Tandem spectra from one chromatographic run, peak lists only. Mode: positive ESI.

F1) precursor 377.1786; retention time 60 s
90.9754 / 68
138.9879 / 92
195.0624 / 70
224.0328 / 90
238.0746 / 92
245.9703 / 100
251.9733 / 72
355.2007 / 121
355.9269 / 81
377.1801 / 999

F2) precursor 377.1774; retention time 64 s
109.0656 / 92
144.9973 / 112
184.9901 / 100
297.0752 / 105
320.8636 / 102
326.9063 / 107
351.2018 / 95
353.1769 / 97
355.1932 / 570
377.1795 / 999

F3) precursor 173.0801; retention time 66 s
85.0652 / 115
89.9410 / 105
127.0868 / 99
131.9301 / 105
131.9691 / 86
149.0300 / 166
149.9406 / 344
150.0138 / 148
167.9586 / 124
173.0791 / 999

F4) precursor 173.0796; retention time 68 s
84.9594 / 95
129.0936 / 124
144.9794 / 121
148.9783 / 239
149.9363 / 252
150.0184 / 131
167.9550 / 79
173.0791 / 999

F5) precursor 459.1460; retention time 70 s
159.0677 / 141
160.0728 / 87
189.0253 / 84
239.0900 / 999
241.0691 / 929
242.0767 / 145
309.2847 / 77
354.9768 / 73
378.8504 / 78
396.3053 / 77

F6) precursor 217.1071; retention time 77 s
112.0462 / 143
121.1034 / 48
154.9874 / 37
155.0739 / 187
173.0818 / 53
192.9982 / 50
193.0211 / 75
193.9496 / 66
207.0186 / 64
217.1078 / 999

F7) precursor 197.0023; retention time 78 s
130.9905 / 271
131.9728 / 164
132.9616 / 404
150.9693 / 440
154.1323 / 249
155.1298 / 169
155.9766 / 293
168.9301 / 253
172.9967 / 164
173.9859 / 999

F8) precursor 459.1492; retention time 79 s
133.0831 / 138
140.9869 / 42
167.0027 / 35
181.0519 / 76
182.0590 / 38
191.1436 / 38
228.9488 / 44
239.0879 / 462
240.0859 / 36
241.0679 / 999

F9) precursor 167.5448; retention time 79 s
79.0537 / 105
84.0434 / 83
84.9606 / 999
102.9700 / 388
116.9828 / 95
120.9823 / 175
125.9860 / 290
126.9713 / 85
139.0745 / 65
143.9958 / 403

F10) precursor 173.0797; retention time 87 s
84.9603 / 82
88.9086 / 82
126.9727 / 99
129.0319 / 99
131.0703 / 79
132.0071 / 135
139.0182 / 75
144.0836 / 93
148.9742 / 159
173.0778 / 999

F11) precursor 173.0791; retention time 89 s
122.0191 / 147
131.9304 / 171
131.9526 / 98
148.9800 / 243
149.9413 / 241
149.9819 / 154
150.0175 / 257
154.9657 / 108
155.9761 / 140
173.0784 / 999

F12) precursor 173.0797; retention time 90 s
89.9410 / 100
127.9695 / 100
132.0067 / 284
132.9577 / 125
138.9886 / 129
144.9456 / 111
149.9393 / 291
150.0175 / 184
154.9548 / 103
173.0768 / 999

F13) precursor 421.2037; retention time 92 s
199.1708 / 110
203.0117 / 108
254.0206 / 92
375.2151 / 242
385.9762 / 85
393.2322 / 97
411.5046 / 117
419.1594 / 97
419.2144 / 121
421.2033 / 999

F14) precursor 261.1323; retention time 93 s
119.0895 / 132
124.9497 / 136
152.9529 / 145
184.0002 / 161
218.9380 / 145
225.9129 / 157
245.8979 / 165
248.9495 / 153
259.2619 / 111
261.1307 / 999

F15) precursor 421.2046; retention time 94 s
163.0050 / 96
171.0162 / 84
208.0093 / 96
347.1633 / 86
355.1976 / 122
358.0422 / 94
368.8802 / 86
375.2325 / 144
382.9412 / 88
421.2048 / 999

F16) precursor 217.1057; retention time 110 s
87.0433 / 82
92.9054 / 100
99.1233 / 92
125.9821 / 84
132.9962 / 94
147.0851 / 100
151.9631 / 96
169.9513 / 70
184.9613 / 102
217.1051 / 999

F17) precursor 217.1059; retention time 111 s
97.0662 / 197
99.0446 / 47
133.9271 / 150
151.9403 / 56
162.0863 / 73
179.8797 / 146
205.9999 / 150
217.1065 / 999

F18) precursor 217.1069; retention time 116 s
139.0718 / 99
164.9139 / 90
173.0824 / 56
183.1491 / 27
187.0269 / 56
199.0988 / 141
208.0178 / 49
217.1036 / 999

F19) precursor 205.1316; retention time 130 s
118.9980 / 71
128.9515 / 40
136.9527 / 37
145.1059 / 54
163.0189 / 81
163.9457 / 61
178.0979 / 123
178.1209 / 310
181.9534 / 56
205.1294 / 999

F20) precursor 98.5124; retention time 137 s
87.0036 / 255
95.0102 / 102
96.0102 / 999
98.5146 / 105

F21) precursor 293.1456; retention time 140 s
84.0800 / 104
123.1201 / 89
128.9414 / 85
133.0957 / 93
161.0635 / 118
165.8793 / 106
227.0198 / 91
251.0812 / 181
252.9779 / 104
293.1483 / 999

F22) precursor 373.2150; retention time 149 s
80.0548 / 191
89.0599 / 999
90.0656 / 135
133.0862 / 387
134.0875 / 171
144.0787 / 137
166.0914 / 230
175.0947 / 99
177.1162 / 230
221.1390 / 168

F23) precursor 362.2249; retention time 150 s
80.0539 / 107
89.0602 / 999
102.0694 / 624
107.0724 / 137
124.0802 / 230
133.0857 / 846
142.0889 / 130
146.0930 / 139
177.1138 / 203
221.1395 / 142

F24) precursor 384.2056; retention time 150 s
80.0545 / 199
87.0464 / 85
89.0598 / 548
102.0672 / 185
124.0823 / 146
133.0864 / 499
177.1101 / 187
381.7027 / 75
382.1987 / 92
384.2066 / 999

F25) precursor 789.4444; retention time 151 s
79.0530 / 12
89.0602 / 31
133.0831 / 12
768.4870 / 13
785.4092 / 14
785.5015 / 20
786.2272 / 16
786.4879 / 15
787.4083 / 22
789.4420 / 999

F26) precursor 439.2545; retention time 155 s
87.0422 / 108
89.0592 / 999
133.0862 / 499
144.0788 / 323
166.0903 / 114
177.1134 / 269
188.1085 / 150
201.1082 / 95
437.2391 / 94
437.2765 / 95

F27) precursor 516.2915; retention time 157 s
80.0547 / 70
89.0598 / 508
102.0681 / 65
133.0863 / 488
144.0785 / 80
155.1024 / 70
166.0908 / 130
177.1125 / 187
221.1422 / 76
516.2859 / 999

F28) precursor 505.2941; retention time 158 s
87.0474 / 102
89.0598 / 999
102.0678 / 109
133.0858 / 699
134.0897 / 123
144.0775 / 180
166.0912 / 313
177.1123 / 396
188.1024 / 128
221.1395 / 171

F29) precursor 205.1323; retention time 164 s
87.0436 / 454
119.0163 / 133
130.9963 / 141
140.1166 / 120
143.1069 / 120
178.1172 / 317
196.1258 / 124
197.0744 / 146
203.0443 / 116
205.1341 / 999

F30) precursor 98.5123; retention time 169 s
86.0058 / 239
87.0033 / 452
96.0097 / 999
98.5118 / 124

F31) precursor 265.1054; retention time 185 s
95.0870 / 73
137.0123 / 83
149.1273 / 83
187.1536 / 125
191.0238 / 99
199.0199 / 117
201.1491 / 73
208.0334 / 132
263.1671 / 161
265.1055 / 999

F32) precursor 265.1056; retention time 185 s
83.0838 / 115
116.9898 / 167
123.0008 / 131
138.1232 / 127
153.0872 / 147
213.0584 / 155
215.0265 / 139
219.0192 / 199
259.0129 / 123
265.1052 / 999

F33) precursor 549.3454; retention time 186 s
202.1794 / 139
224.1340 / 61
225.1380 / 108
226.1431 / 73
241.1697 / 61
299.1765 / 582
300.1858 / 537
301.1888 / 165
425.2604 / 66
549.3439 / 999

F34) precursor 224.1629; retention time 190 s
96.9361 / 50
107.0855 / 91
113.9660 / 151
119.0842 / 88
121.1007 / 70
153.0645 / 121
165.0360 / 43
182.0741 / 58
200.9705 / 78
224.1645 / 999

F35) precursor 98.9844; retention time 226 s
87.0077 / 98
98.9831 / 999

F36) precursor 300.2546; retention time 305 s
230.2501 / 89
240.2323 / 999
241.2369 / 133
252.2723 / 33
254.2497 / 102
255.2533 / 45
258.2424 / 205
259.2462 / 36
282.2803 / 399
283.2847 / 43

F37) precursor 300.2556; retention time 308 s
95.0846 / 38
97.1012 / 71
99.0826 / 43
109.1017 / 30
230.2483 / 63
240.2329 / 999
241.2359 / 136
258.2435 / 229
259.2469 / 37
282.2787 / 129

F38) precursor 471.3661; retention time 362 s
469.3145 / 107
471.3658 / 999

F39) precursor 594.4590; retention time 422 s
81.0695 / 18
95.0878 / 15
117.0555 / 14
283.2629 / 16
311.2957 / 999
312.2990 / 198
313.2936 / 16
443.3692 / 14
549.4421 / 16
594.4560 / 101

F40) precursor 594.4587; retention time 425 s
87.0439 / 42
283.1745 / 11
311.1318 / 13
311.2955 / 999
312.2989 / 199
313.2947 / 14
549.4343 / 22
591.3837 / 23
592.4125 / 18
594.4623 / 68

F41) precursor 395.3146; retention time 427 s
185.1363 / 37
289.3108 / 37
315.7191 / 39
330.3136 / 36
334.3156 / 35
374.3109 / 41
391.9997 / 56
393.2123 / 48
393.3199 / 130
395.3143 / 999

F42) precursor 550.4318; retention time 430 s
81.0696 / 13
85.1005 / 15
87.0439 / 27
205.1686 / 13
311.2961 / 999
312.2974 / 165
313.3018 / 16
467.3845 / 15
472.3725 / 17
550.4330 / 39

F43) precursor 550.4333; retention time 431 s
95.0873 / 21
117.0901 / 25
121.1023 / 27
135.1171 / 15
145.1046 / 27
205.1645 / 16
225.1258 / 23
311.2963 / 999
312.2985 / 153
336.2485 / 16

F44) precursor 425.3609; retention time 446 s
85.1046 / 63
95.0846 / 148
123.1231 / 74
143.1022 / 53
147.1221 / 78
187.1525 / 72
238.2195 / 62
364.3355 / 68
398.2354 / 54
425.3648 / 999

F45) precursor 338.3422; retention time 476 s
83.0858 / 127
95.0854 / 262
97.0644 / 107
114.0917 / 158
184.1768 / 112
195.1740 / 123
254.2460 / 117
303.3056 / 202
321.3144 / 430
338.3455 / 999

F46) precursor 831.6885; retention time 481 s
117.0931 / 21
264.2693 / 18
283.2642 / 918
284.2674 / 186
285.2701 / 34
311.2960 / 999
312.2997 / 152
313.3015 / 31
397.3490 / 17
829.6002 / 58

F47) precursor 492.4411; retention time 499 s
85.1038 / 35
93.0711 / 38
95.0846 / 54
98.9842 / 742
184.2051 / 56
202.2156 / 210
212.2029 / 999
213.1179 / 37
213.2045 / 73
230.2106 / 373

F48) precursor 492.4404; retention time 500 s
98.9845 / 430
116.9940 / 62
184.2081 / 66
185.1836 / 43
202.2170 / 314
212.2009 / 999
212.2341 / 59
213.2071 / 44
230.2111 / 524
231.2182 / 51

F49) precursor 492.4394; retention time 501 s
98.9848 / 360
116.9974 / 27
139.1502 / 22
202.2199 / 165
203.2167 / 27
212.2012 / 999
213.2023 / 100
230.2121 / 564
231.2149 / 63
267.1687 / 21

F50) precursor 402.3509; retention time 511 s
107.0473 / 44
121.0647 / 42
136.0535 / 133
137.0612 / 372
138.0665 / 228
149.0982 / 68
163.0759 / 53
177.0934 / 170
191.1070 / 31
402.3505 / 999

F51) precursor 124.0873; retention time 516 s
121.9641 / 47
124.0873 / 999

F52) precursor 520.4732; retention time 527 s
81.0687 / 33
212.2341 / 39
230.2485 / 322
231.2565 / 41
240.1992 / 30
240.2340 / 999
241.2372 / 159
251.0423 / 21
258.2408 / 400
259.2452 / 73

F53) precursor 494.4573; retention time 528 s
98.9839 / 332
184.1668 / 61
202.2166 / 310
212.2022 / 999
213.2030 / 207
230.2138 / 366
232.2253 / 34
240.2356 / 82
258.2492 / 76
477.3747 / 34

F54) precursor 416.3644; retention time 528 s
122.0731 / 45
123.0798 / 76
135.0813 / 31
150.0682 / 147
151.0761 / 999
152.0819 / 77
177.0920 / 110
191.1085 / 149
205.1250 / 42
416.3658 / 963

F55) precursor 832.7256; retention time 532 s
87.0482 / 44
117.0912 / 71
175.1339 / 41
233.1749 / 51
283.2636 / 131
284.2687 / 43
309.2814 / 54
311.2942 / 157
829.6301 / 33
832.7263 / 999

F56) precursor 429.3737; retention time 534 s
119.0844 / 132
163.1114 / 264
165.0913 / 999
167.0849 / 103
191.1020 / 155
203.1097 / 268
289.2285 / 130
427.2986 / 113
427.3976 / 666
429.3794 / 944

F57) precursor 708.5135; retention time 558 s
327.0788 / 337
383.1436 / 194
439.2059 / 399
495.2698 / 871
496.2731 / 175
551.3246 / 229
607.3883 / 175
663.4539 / 999
664.4570 / 443
708.5146 / 178

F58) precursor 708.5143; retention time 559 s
327.0791 / 258
383.1448 / 195
439.2066 / 434
440.2126 / 141
495.2668 / 876
496.2703 / 223
551.3287 / 194
607.3901 / 327
663.4561 / 999
664.4609 / 501

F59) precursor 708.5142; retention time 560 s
327.0776 / 380
383.1505 / 242
439.2010 / 447
495.2671 / 979
496.2743 / 325
551.3282 / 281
607.3901 / 348
663.4557 / 999
664.4615 / 821
708.5135 / 275

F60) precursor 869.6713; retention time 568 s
209.1999 / 5
283.2665 / 58
284.2687 / 56
311.2968 / 13
613.4332 / 12
865.7203 / 24
866.7257 / 26
867.4849 / 5
869.6713 / 999

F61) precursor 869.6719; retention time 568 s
255.2363 / 11
283.2623 / 48
284.2673 / 54
311.2920 / 6
312.3094 / 9
613.4319 / 6
614.4525 / 6
865.7195 / 39
866.7141 / 15
869.6718 / 999

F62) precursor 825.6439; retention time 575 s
81.0687 / 7
255.2301 / 10
255.2503 / 10
283.2642 / 21
284.2646 / 26
312.3013 / 13
689.7818 / 6
821.6993 / 17
823.6645 / 6
825.6449 / 999

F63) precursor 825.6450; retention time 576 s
133.1013 / 6
283.2663 / 55
284.2668 / 29
311.2911 / 12
569.4143 / 10
570.4088 / 6
821.6886 / 23
822.7029 / 13
823.7296 / 5
825.6439 / 999

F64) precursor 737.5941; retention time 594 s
284.2747 / 7
309.2800 / 7
481.3499 / 10
701.7880 / 7
722.7991 / 11
733.6185 / 7
735.0613 / 7
735.4443 / 12
735.4944 / 6
737.5899 / 999

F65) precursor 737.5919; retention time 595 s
283.2678 / 20
284.2732 / 16
481.3462 / 9
514.9738 / 5
716.3601 / 6
735.3903 / 14
735.4505 / 5
737.5933 / 999

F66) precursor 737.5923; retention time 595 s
283.2652 / 17
284.2659 / 9
309.2827 / 7
689.4442 / 5
735.4407 / 10
737.5919 / 999

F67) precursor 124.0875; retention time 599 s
123.0944 / 114
123.9624 / 263
124.0667 / 76
124.0869 / 999

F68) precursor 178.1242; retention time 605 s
91.0558 / 117
119.0493 / 93
136.0229 / 117
138.1061 / 140
149.0707 / 103
178.1229 / 999

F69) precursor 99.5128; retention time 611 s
74.9374 / 125
87.0040 / 722
88.0057 / 315
89.0026 / 96
90.9487 / 106
92.9506 / 91
93.9602 / 101
96.0101 / 821
97.0100 / 999
98.0107 / 262

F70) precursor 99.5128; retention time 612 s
74.9380 / 191
78.9999 / 75
87.0037 / 499
88.0038 / 169
90.9464 / 117
96.0061 / 138
96.0632 / 34
96.1293 / 52
97.0097 / 999
98.0074 / 214

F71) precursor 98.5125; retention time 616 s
77.0032 / 50
82.9948 / 62
84.0027 / 61
86.0076 / 175
87.0046 / 769
88.0234 / 61
88.1149 / 66
95.0124 / 132
96.0099 / 999
97.0095 / 194

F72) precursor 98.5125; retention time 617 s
84.9476 / 41
87.0056 / 605
87.0596 / 76
90.9493 / 60
95.0118 / 323
96.0096 / 999
97.0094 / 96

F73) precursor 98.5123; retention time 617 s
78.0023 / 105
79.0011 / 85
86.0050 / 92
87.0045 / 616
90.9473 / 65
95.0094 / 314
96.0100 / 999
97.0102 / 74

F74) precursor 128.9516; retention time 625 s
90.9519 / 110
114.9514 / 54
114.9719 / 693
116.9665 / 63
118.9651 / 143
124.9736 / 157
128.9510 / 999

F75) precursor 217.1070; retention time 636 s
110.9103 / 89
119.0858 / 107
128.9575 / 96
146.9972 / 84
159.8937 / 142
159.9704 / 122
175.9753 / 112
176.9418 / 84
205.9343 / 86
217.1058 / 999

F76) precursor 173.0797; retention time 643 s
89.9454 / 216
90.9489 / 474
115.9584 / 253
127.9788 / 221
128.9875 / 322
130.9647 / 506
148.9797 / 470
150.0144 / 999
155.9760 / 290
173.0785 / 667

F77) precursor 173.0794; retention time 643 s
89.9410 / 114
107.9500 / 201
112.9568 / 97
123.9684 / 106
125.9612 / 248
130.9683 / 176
148.9775 / 999
150.0194 / 250
155.9757 / 134
173.0793 / 370

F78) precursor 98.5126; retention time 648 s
86.0063 / 117
87.0062 / 227
96.0091 / 999

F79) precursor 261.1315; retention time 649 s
115.9794 / 206
175.0696 / 151
177.9588 / 132
191.8829 / 117
199.8554 / 120
214.9231 / 178
232.9521 / 154
237.9825 / 108
244.8956 / 111
261.1308 / 999

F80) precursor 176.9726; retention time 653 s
113.9625 / 444
114.9674 / 448
125.9611 / 370
128.9509 / 699
135.9465 / 666
146.9585 / 477
153.9592 / 650
158.9595 / 777
162.9780 / 189
176.9737 / 999

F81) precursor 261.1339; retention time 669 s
115.9767 / 85
150.9871 / 138
159.0867 / 102
197.0163 / 73
218.8852 / 85
226.8932 / 113
228.9262 / 138
253.9130 / 82
254.9693 / 96
261.1305 / 999

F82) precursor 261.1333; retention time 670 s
81.0666 / 89
115.9642 / 121
116.9746 / 83
168.9254 / 80
194.9950 / 80
221.9254 / 112
228.9250 / 109
231.2561 / 127
237.9340 / 100
261.1316 / 999

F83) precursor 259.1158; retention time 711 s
96.9361 / 107
97.1017 / 137
127.0982 / 122
127.9811 / 144
138.9626 / 148
139.1092 / 107
198.1863 / 137
232.1466 / 118
241.9312 / 178
259.1144 / 999

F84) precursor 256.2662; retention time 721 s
113.0962 / 100
127.1124 / 166
158.0690 / 72
219.2140 / 116
222.1869 / 85
256.2651 / 999

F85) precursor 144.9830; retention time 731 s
121.9661 / 999
123.9618 / 100
131.9567 / 93
144.9809 / 171

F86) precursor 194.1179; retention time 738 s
107.0477 / 89
123.9583 / 98
133.0817 / 54
135.0437 / 314
194.1208 / 999

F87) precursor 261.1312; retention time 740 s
136.0529 / 136
136.0854 / 167
195.0866 / 167
236.8569 / 108
259.1163 / 140
261.1289 / 999

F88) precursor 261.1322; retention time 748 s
242.0480 / 60
259.1135 / 73
261.1317 / 999

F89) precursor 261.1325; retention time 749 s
131.9730 / 144
177.8767 / 152
184.8907 / 106
214.9346 / 103
229.1472 / 87
231.9084 / 133
236.8866 / 133
254.8931 / 110
259.2112 / 84
261.1306 / 999

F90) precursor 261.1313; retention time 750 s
81.0691 / 31
188.9563 / 93
201.8718 / 121
205.0105 / 70
209.8851 / 157
211.9469 / 103
254.8894 / 90
259.1164 / 273
261.1328 / 999

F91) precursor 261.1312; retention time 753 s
105.0337 / 122
166.9680 / 120
191.0039 / 82
206.8830 / 97
217.1723 / 67
232.8822 / 72
233.9179 / 55
249.9110 / 82
259.1084 / 80
261.1311 / 999

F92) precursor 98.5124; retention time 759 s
77.9975 / 77
87.0053 / 788
90.9479 / 83
92.9474 / 60
95.0133 / 160
96.0094 / 999
97.0092 / 303

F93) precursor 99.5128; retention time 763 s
87.0051 / 871
88.0053 / 166
88.0238 / 56
89.0044 / 65
90.9444 / 91
96.0100 / 644
96.1251 / 36
97.0101 / 999
97.0717 / 78
98.0089 / 149

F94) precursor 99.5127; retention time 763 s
82.9959 / 47
87.0047 / 533
87.0776 / 20
87.9713 / 38
88.0038 / 239
88.9944 / 32
90.9465 / 64
96.0098 / 999
97.0098 / 588
98.0086 / 181

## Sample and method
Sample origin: Homo sapiens
Instrument: maXis
Extract: 90% ethanol
Method: RP C18 LC-MS/MS positive, maXis qTOF
Material: feces (swab extract)
Project: AMG 500 antibiotics 09222016
Repository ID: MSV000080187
